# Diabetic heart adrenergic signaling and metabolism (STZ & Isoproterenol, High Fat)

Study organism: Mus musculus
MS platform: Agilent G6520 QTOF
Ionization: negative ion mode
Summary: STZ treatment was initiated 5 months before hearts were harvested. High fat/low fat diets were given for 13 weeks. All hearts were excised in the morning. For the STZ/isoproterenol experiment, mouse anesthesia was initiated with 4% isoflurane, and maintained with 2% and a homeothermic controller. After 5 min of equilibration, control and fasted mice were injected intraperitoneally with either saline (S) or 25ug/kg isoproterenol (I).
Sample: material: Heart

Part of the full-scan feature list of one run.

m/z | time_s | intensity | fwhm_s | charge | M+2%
352.859 | 1266 | 1.5e3 | 76 | - | -
293.892 | 1268 | 1.5e3 | 64 | - | -
294.890 | 1270 | 1.4e3 | 85 | - | -
366.888 | 1281 | 1.9e3 | 53 | - | -
335.903 | 1298 | 1.4e3 | 115 | - | -
461.272 | 1299 | 1.7e3 | 65 | - | -
275.018 | 1300 | 2.3e4 | 9 | 1 | 3
297.000 | 1300 | 4.3e3 | 9 | - | -
352.859 | 1305 | 1.3e3 | 49 | - | -
311.907 | 1311 | 1.4e3 | 83 | - | -
116.954 | 1314 | 1.6e3 | 14 | - | -
134.038 | 1321 | 1.5e3 | 12 | - | -
742.068 | 1322 | 2.6e4 | 11 | 1 | 9
294.994 | 1322 | 1.7e4 | 11 | 1 | 8
378.992 | 1322 | 1.6e4 | 13 | 1 | -
111.009 | 1322 | 1.5e4 | 12 | 1 | -
371.975 | 1322 | 7.1e3 | 12 | - | -
417.097 | 1322 | 1.6e3 | 13 | - | -
449.953 | 1322 | 1.3e3 | 13 | - | -
191.020 | 1323 | 6.7e4 | 12 | 1 | 2
197.040 | 1323 | 3.6e4 | 11 | - | -
372.972 | 1323 | 3.1e4 | 13 | 1 | 12
620.020 | 1323 | 1.8e4 | 11 | 1 | 6
301.014 | 1323 | 9.2e3 | 12 | - | -
764.049 | 1323 | 6.8e3 | 11 | 1 | 8
450.949 | 1323 | 6.0e3 | 13 | 1 | 16
129.020 | 1323 | 2.6e3 | 11 | - | -
147.029 | 1323 | 1.4e3 | 11 | - | -
377.995 | 1324 | 4.2e3 | 12 | - | -
293.998 | 1324 | 3.9e3 | 12 | - | -
456.969 | 1324 | 3.3e3 | 14 | - | -
411.077 | 1324 | 2.6e3 | 12 | 1 | -
116.959 | 1324 | 1.8e3 | 13 | - | -
642.002 | 1324 | 1.4e3 | 11 | - | -
528.927 | 1324 | 1.3e3 | 15 | - | -
116.026 | 1325 | 8.4e3 | 12 | - | -
196.037 | 1325 | 1.4e3 | 11 | - | -
300.017 | 1326 | 2.5e3 | 12 | - | -
380.990 | 1326 | 1.7e3 | 13 | - | -
194.910 | 1333 | 3.9e3 | 22 | - | -
196.977 | 1339 | 1.7e3 | 7 | - | -
366.889 | 1343 | 1.6e3 | 167 | - | -
364.890 | 1350 | 2.9e3 | 289 | - | -
234.923 | 1352 | 4.6e3 | 42 | - | -
194.914 | 1356 | 3.7e3 | 6 | - | -
310.902 | 1359 | 3.3e3 | 46 | - | -
314.906 | 1363 | 1.4e3 | 76 | - | -
194.912 | 1369 | 3.4e3 | 25 | - | -
166.976 | 1372 | 6.4e3 | 9 | - | -
322.930 | 1372 | 5.2e3 | 11 | 1 | -
324.937 | 1372 | 4.0e3 | 11 | 1 | -
168.982 | 1372 | 3.8e3 | 10 | - | -
156.942 | 1372 | 3.0e3 | 9 | - | -
400.906 | 1372 | 2.6e3 | 11 | 1 | -
174.956 | 1372 | 2.2e3 | 247 | - | -
226.943 | 1372 | 2.1e3 | 8 | - | -
246.958 | 1372 | 2.0e3 | 7 | - | -
478.884 | 1372 | 1.6e3 | 10 | - | -
234.920 | 1373 | 5.1e3 | 11 | - | -
78.960 | 1373 | 4.5e3 | 10 | - | -
244.954 | 1373 | 2.3e3 | 9 | - | -
148.966 | 1373 | 2.3e3 | 9 | - | -
228.948 | 1373 | 1.4e3 | 8 | - | -
150.970 | 1373 | 1.4e3 | 9 | - | -
402.912 | 1374 | 1.9e3 | 11 | - | -
335.905 | 1379 | 1.4e3 | 13 | - | -
116.961 | 1383 | 2.1e3 | 84 | - | -
260.920 | 1392 | 1.4e3 | 62 | - | -
330.919 | 1392 | 1.4e3 | 50 | - | -
194.935 | 1394 | 2.2e3 | 8 | - | -
116.959 | 1400 | 1.8e3 | 8 | - | -
350.861 | 1401 | 1.5e3 | 162 | - | -
474.843 | 1403 | 1.3e3 | 85 | - | -
426.023 | 1420 | 3.1e4 | 10 | 1 | 3
448.004 | 1420 | 4.2e3 | 10 | 1 | -
194.915 | 1421 | 3.0e3 | 4 | - | -
116.958 | 1421 | 1.7e3 | 13 | - | -
503.999 | 1421 | 1.3e3 | 10 | - | -
259.922 | 1422 | 2.2e3 | 102 | - | -
345.010 | 1430 | 5.8e3 | 11 | - | -
260.921 | 1430 | 1.3e3 | 17 | - | -
338.989 | 1431 | 1.0e4 | 10 | 1 | -
360.971 | 1431 | 2.1e3 | 12 | - | -
966.000 | 1432 | 1.8e3 | 743 | - | -
314.909 | 1445 | 1.4e3 | 8 | - | -
350.864 | 1446 | 1.5e3 | 7 | - | -
194.920 | 1457 | 2.5e3 | 13 | - | -
314.906 | 1458 | 1.6e3 | 87 | - | -
352.858 | 1459 | 1.5e3 | 84 | - | -
194.918 | 1465 | 2.4e3 | 6 | - | -
155.948 | 1465 | 1.9e3 | 367 | - | -
293.892 | 1468 | 1.8e3 | 115 | - | -
116.961 | 1471 | 2.1e3 | 67 | - | -
337.899 | 1475 | 2.2e3 | 213 | - | -
370.870 | 1480 | 1.3e3 | 85 | - | -
116.962 | 1492 | 1.8e3 | 13 | - | -
330.917 | 1492 | 1.3e3 | 25 | - | -
463.999 | 1495 | 3.0e3 | 14 | - | -
442.018 | 1496 | 2.1e4 | 12 | 1 | 4
396.866 | 1497 | 4.8e3 | 254 | 1 | 30
